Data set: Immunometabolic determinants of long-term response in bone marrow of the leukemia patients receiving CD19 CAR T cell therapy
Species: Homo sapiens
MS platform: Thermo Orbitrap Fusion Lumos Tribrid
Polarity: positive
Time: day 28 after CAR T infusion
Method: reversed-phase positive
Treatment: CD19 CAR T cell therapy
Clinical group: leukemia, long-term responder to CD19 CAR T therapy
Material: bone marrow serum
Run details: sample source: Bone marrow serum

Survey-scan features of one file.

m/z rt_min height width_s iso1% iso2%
156.0767 1.47 2.8e7 2 6 1
204.1230 1.47 9.8e7 3 10 1
169.0356 1.48 2.0e8 3 5 -
137.0458 1.49 4.9e8 2 6 -
606.1409 1.49 2.0e8 2 39 57
605.1405 1.49 1.5e8 2 49 -
604.1393 1.49 1.5e8 2 42 -
150.0583 1.49 7.6e7 2 5 5
603.1392 1.49 7.5e7 2 - -
606.6420 1.49 4.8e7 2 39 17
774.1684 1.49 3.8e7 2 32 56
773.1682 1.49 2.8e7 2 - -
133.0318 1.49 2.7e7 2 5 4
603.6393 1.49 2.6e7 2 - -
772.1665 1.49 2.4e7 2 - -
609.1460 1.49 2.2e7 2 17 -
130.0862 1.49 2.0e7 2 7 -
771.1664 1.49 1.2e7 2 - -
123.0552 1.49 9.8e6 2 - -
288.1895 1.49 9.8e6 2 8 -
602.1376 1.49 9.6e6 2 - -
270.1787 1.49 8.1e6 2 11 -
773.6685 1.49 6.4e6 2 - -
774.6697 1.49 5.9e6 2 - -
303.5742 1.50 4.2e7 3 19 -
302.5733 1.50 3.5e7 3 - -
303.0742 1.50 3.1e7 3 26 20
304.5755 1.50 3.0e7 3 20 -
302.0735 1.50 2.4e7 3 - -
138.0427 1.50 7.3e6 2 - -
315.0191 1.52 3.6e7 3 13 6
170.9767 1.52 9.1e6 5 3 15
242.9979 1.52 5.9e6 4 - -
202.1802 1.56 1.4e7 3 11 -
126.1364 1.60 7.8e6 8 - -
219.0414 1.61 2.2e7 6 7 3
229.1548 1.61 7.0e6 3 12 -
214.0859 1.61 7.0e6 6 9 -
153.0407 1.62 2.8e7 2 6 -
215.0162 1.62 8.6e6 5 7 -
